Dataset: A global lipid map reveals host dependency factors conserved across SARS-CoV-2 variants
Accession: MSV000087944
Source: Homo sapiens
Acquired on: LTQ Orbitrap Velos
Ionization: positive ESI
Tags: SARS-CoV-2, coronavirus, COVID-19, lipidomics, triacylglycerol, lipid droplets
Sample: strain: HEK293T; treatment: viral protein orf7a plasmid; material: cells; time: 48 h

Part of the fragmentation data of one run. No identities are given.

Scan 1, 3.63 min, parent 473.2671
HIGH [>33%]: 456.309 | MID [8-33%]: 383.250 397.661 | LOW [<8%]: 173.224 263.140 291.025 311.258 341.367 357.286 371.091 375.025 388.047 390.825 413.223 414.934 429.521 438.500 440.293 445.507 454.198 455.376

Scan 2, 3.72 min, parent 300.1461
HIGH [>33%]: 282.278 | MID [8-33%]: 97.094 199.195 200.172 264.238 281.312 283.261 | LOW [<8%]: 96.116 106.081 111.128 156.206 159.033 169.144 230.063 240.190 268.325

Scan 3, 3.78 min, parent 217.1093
HIGH [>33%]: 155.086 173.098 199.165 | MID [8-33%]: 101.137 125.027 127.121 157.807 | LOW [<8%]: 89.076

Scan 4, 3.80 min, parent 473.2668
HIGH [>33%]: 413.366 456.476 | MID [8-33%]: 107.137 255.168 279.250 331.988 344.379 353.118 357.216 385.262 391.144 397.469 417.268 428.907 437.350 455.321 | LOW [<8%]: 144.952 239.093 320.977 325.227 329.893 371.239 388.334 399.449 409.253 415.355 441.531 454.092

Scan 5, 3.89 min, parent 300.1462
HIGH [>33%]: 282.124 | MID [8-33%]: 162.213 165.207 218.255 226.927 228.153 238.243 283.192 283.794 | LOW [<8%]: 101.055 168.176 195.118 243.236 257.309 258.266 269.775 273.227

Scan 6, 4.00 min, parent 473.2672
HIGH [>33%]: 263.253 387.978 413.195 415.150 455.459 | MID [8-33%]: 151.108 199.148 258.273 355.280 371.432 408.984 429.231 456.714 | LOW [<8%]: 139.087 165.187 218.268 281.079 315.370 377.108 431.276 457.328

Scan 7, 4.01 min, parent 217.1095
HIGH [>33%]: 143.117 155.156 173.125 199.169 | MID [8-33%]: 85.108 110.971 | LOW [<8%]: 89.015 128.968 198.190

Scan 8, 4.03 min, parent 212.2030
HIGH [>33%]: 86.116 136.159 | MID [8-33%]: 71.089 137.976 141.116 151.102 152.097 153.066 155.173 166.115 167.047 169.176 176.177

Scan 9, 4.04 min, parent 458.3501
HIGH [>33%]: 441.405 | MID [8-33%]: 329.281 440.774 | LOW [<8%]: 315.383 439.954

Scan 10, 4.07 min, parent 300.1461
HIGH [>33%]: 238.246 | MID [8-33%]: 268.223 283.261 | LOW [<8%]: 90.966 169.185 171.006 215.025 224.204 225.219 240.270

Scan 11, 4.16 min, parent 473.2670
HIGH [>33%]: 391.114 413.123 415.306 | MID [8-33%]: 179.171 194.177 267.332 300.359 323.200 357.098 361.331 361.981 432.228 456.518 | LOW [<8%]: 149.143 209.036 212.125 225.087 249.312 347.049 397.257 455.260

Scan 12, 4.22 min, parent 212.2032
HIGH [>33%]: 136.166 153.140 | MID [8-33%]: 155.198 | LOW [<8%]: 194.248

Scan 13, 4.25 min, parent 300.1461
HIGH [>33%]: 300.146 | LOW [<8%]: 99.998 161.937 214.198 239.220 270.937 293.045

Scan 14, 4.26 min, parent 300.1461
HIGH [>33%]: 238.279 239.207 282.308 283.217 | MID [8-33%]: 152.992 243.251 255.265 268.270 | LOW [<8%]: 69.099 81.080 116.118 134.164 169.102 204.052 231.005 240.187 242.168 254.112 264.225 265.314 271.767

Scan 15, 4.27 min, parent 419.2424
HIGH [>33%]: 149.021 243.260 293.167 337.018 359.425 401.285 | MID [8-33%]: 135.139 147.114 207.224 239.247 275.250 279.226 333.982 342.355 345.233 347.008 351.112 358.430 402.376 | LOW [<8%]: 252.096 263.083 272.176 300.317 375.352 377.401 391.860

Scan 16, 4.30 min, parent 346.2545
HIGH [>33%]: 284.343 285.291 328.375 | MID [8-33%]: 118.134 119.145 200.216 | LOW [<8%]: 88.117 102.071 120.160 146.131 204.134 213.106 244.220 264.221 285.975 287.354 296.350 305.314 314.311 327.396

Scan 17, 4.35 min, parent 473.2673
HIGH [>33%]: 357.218 408.704 415.106 456.419 461.884 | MID [8-33%]: 150.972 211.261 248.172 299.007 310.035 311.260 321.049 331.072 333.089 355.173 370.372 383.370 388.984 389.904 391.223 412.972 416.212 428.859 441.457 454.537 455.257 | LOW [<8%]: 279.009 304.104

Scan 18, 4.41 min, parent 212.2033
HIGH [>33%]: 154.102 166.159 177.209 194.215 | MID [8-33%]: 97.033 123.121 155.182

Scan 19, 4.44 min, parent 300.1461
HIGH [>33%]: 238.282 | MID [8-33%]: 212.242 281.306 282.337 283.223 | LOW [<8%]: 90.070 114.129 118.120 154.164 159.189 162.114 168.126 186.949 190.213 254.308 271.233

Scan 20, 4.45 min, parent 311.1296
HIGH [>33%]: 72.104 142.927 149.160 219.189 237.231 251.153 279.239 292.313 | MID [8-33%]: 139.163 172.174 176.799 233.200 253.933 280.304 294.258 | LOW [<8%]: 81.105 123.067 151.103

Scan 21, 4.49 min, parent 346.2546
HIGH [>33%]: 200.208 264.145 265.126 303.027 328.327 | MID [8-33%]: 88.008 104.032 127.125 133.022 155.050 262.999 269.150 286.254 300.274 305.213 311.263 327.357 329.262 332.060 | LOW [<8%]: 122.072 159.005 184.076

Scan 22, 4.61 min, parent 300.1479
HIGH [>33%]: 300.146 | LOW [<8%]: 95.067 103.908 117.150 171.985 206.195 238.218 239.222 239.249 268.265

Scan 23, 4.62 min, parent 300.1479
HIGH [>33%]: 238.241 282.295 283.297 | MID [8-33%]: 243.041 268.214 | LOW [<8%]: 90.073 116.092 142.107 160.154 167.123 187.203 199.179 227.213 230.164 241.284 253.289 254.275 281.125

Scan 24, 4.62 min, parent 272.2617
HIGH [>33%]: 254.273 | MID [8-33%]: 134.153 157.050 255.238 | LOW [<8%]: 104.124 108.013 255.984

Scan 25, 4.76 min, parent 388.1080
HIGH [>33%]: 371.309 | MID [8-33%]: 125.025 302.896 330.177 350.397 | LOW [<8%]: 144.927 289.263 301.283 342.390

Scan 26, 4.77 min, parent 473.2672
HIGH [>33%]: 151.082 241.050 263.079 330.266 369.211 375.853 391.263 415.384 437.103 442.280 455.479 456.270 | MID [8-33%]: 137.076 181.176 207.154 209.252 227.122 274.268 315.368 323.293 357.267 361.382 384.702 399.995 412.946 413.945 441.430 454.382

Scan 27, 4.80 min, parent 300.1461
HIGH [>33%]: 300.146 | LOW [<8%]: 145.985 186.010 191.125 238.217 239.220 248.165 282.244

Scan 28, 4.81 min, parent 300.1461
HIGH [>33%]: 238.253 239.276 | MID [8-33%]: 282.320 283.324 | LOW [<8%]: 85.997 90.084 207.224 230.068 241.104 256.159 258.866 281.273

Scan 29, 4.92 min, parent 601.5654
HIGH [>33%]: 301.266 | MID [8-33%]: 240.297 416.269 473.452 517.240 522.509 541.287 565.965 583.508 | LOW [<8%]: 195.212 292.259 317.024 351.351 359.084 375.251 447.841 459.109 467.918 507.073 508.441 519.348 520.160 523.917 525.238 534.385 543.185 556.886 584.454

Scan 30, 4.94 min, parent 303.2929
HIGH [>33%]: 242.240 | MID [8-33%]: 240.234 241.237 303.290 | LOW [<8%]: 220.973

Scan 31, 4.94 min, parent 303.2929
HIGH [>33%]: 241.238 242.241 | MID [8-33%]: 240.255

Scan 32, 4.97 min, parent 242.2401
HIGH [>33%]: 95.109 183.069 207.123 214.205 224.197 225.105 | MID [8-33%]: 69.103 115.004 142.184 185.181 198.191 200.933

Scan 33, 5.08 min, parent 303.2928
HIGH [>33%]: 242.240 | MID [8-33%]: 240.233 241.237 303.289 | LOW [<8%]: 93.078 99.986 145.056 166.894 176.014 220.973 226.195 272.773

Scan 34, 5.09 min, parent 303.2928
HIGH [>33%]: 241.250 242.237 | MID [8-33%]: 240.231

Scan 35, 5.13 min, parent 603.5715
HIGH [>33%]: 361.850 400.911 403.287 404.043 413.173 425.413 464.133 465.494 467.699 505.135 509.806 519.868 520.825 521.436 535.498 543.255 563.974 585.607 586.493 591.102 | MID [8-33%]: 325.255 339.416 345.359 357.179 445.825 545.444 547.533 575.033

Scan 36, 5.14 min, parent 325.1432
HIGH [>33%]: 142.931 306.903 | MID [8-33%]: 140.137 155.094 183.219 251.287 252.753 268.091 308.105 | LOW [<8%]: 87.124 127.028 141.123 152.940 177.118 193.101 242.921 249.233 267.226 269.239 269.890

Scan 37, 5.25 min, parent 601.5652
HIGH [>33%]: 235.066 301.303 523.285 541.391 543.242 583.323 584.528 | MID [8-33%]: 177.087 271.270 274.249 305.201 313.771 317.230 347.803 369.370 375.332 382.938 399.276 461.180 486.426 519.168 533.173 540.345 545.625 548.925 557.017 559.183 578.930

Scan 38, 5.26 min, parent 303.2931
HIGH [>33%]: 242.240 303.291 | MID [8-33%]: 220.972 240.233 241.237 | LOW [<8%]: 242.204

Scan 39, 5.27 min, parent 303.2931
HIGH [>33%]: 241.273 242.267

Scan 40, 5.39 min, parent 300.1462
HIGH [>33%]: 300.146 | LOW [<8%]: 197.029 261.055 274.012

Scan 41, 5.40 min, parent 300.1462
HIGH [>33%]: 283.322 | MID [8-33%]: 195.189 214.241 239.180 254.269 268.214 282.342 | LOW [<8%]: 71.004 198.133 199.084 207.200 223.151 242.017 252.220 253.050 281.210

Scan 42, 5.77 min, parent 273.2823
HIGH [>33%]: 242.240 273.282 | MID [8-33%]: 241.237 256.256

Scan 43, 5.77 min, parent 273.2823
HIGH [>33%]: 241.293 242.294 | MID [8-33%]: 256.307 | LOW [<8%]: 141.159

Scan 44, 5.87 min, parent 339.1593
HIGH [>33%]: 142.929 265.301 321.324 | MID [8-33%]: 95.126 111.081 123.137 148.995 156.155 254.265 267.245 278.130 283.344 | LOW [<8%]: 83.070 97.060 135.096 137.143 156.920 170.207 171.115 179.132 180.930 192.029 209.187 223.281 234.247 247.251 302.344 307.256

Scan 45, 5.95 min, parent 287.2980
HIGH [>33%]: 287.298 | MID [8-33%]: 241.237 242.240 | LOW [<8%]: 177.068 240.233

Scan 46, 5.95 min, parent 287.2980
HIGH [>33%]: 241.268 | MID [8-33%]: 240.272 242.286

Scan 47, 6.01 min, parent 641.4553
HIGH [>33%]: 254.184 339.258 | MID [8-33%]: 402.218 428.243 598.410 | LOW [<8%]: 559.184

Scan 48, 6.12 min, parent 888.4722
HIGH [>33%]: 493.394 777.578 803.652 | MID [8-33%]: 609.393 619.236 639.234 703.475 736.653 747.983 781.857 784.350 790.468 801.613 806.374 807.618 831.030 853.452 870.876 | LOW [<8%]: 616.446 678.526 748.627 797.445 814.667 818.407 821.289 827.035 844.162 862.114

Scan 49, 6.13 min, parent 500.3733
HIGH [>33%]: 102.128 | MID [8-33%]: 92.882 162.117 339.709 359.261 365.414 385.181 394.360 421.870 431.335 482.323 | LOW [<8%]: 145.047 166.825 224.954 379.680 441.219

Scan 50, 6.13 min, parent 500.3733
HIGH [>33%]: 359.286 | MID [8-33%]: 271.263 343.210 357.389 482.494 483.479 491.551 | LOW [<8%]: 204.042 222.070 313.368 360.290 385.355 387.752 394.325 399.442 415.098 418.017 423.418 424.420 431.450 440.526 442.412 465.479 472.306 478.261 481.554 489.258

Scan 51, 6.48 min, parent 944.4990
HIGH [>33%]: 927.603 | MID [8-33%]: 613.288 623.382 784.670 804.485 886.196 909.565 | LOW [<8%]: 247.185 531.184 536.448 556.241 591.258 609.310 625.443 636.299 665.719 674.156 693.115 741.550 761.812 777.550 814.882 815.673 859.484 862.575 888.214 891.582 926.096
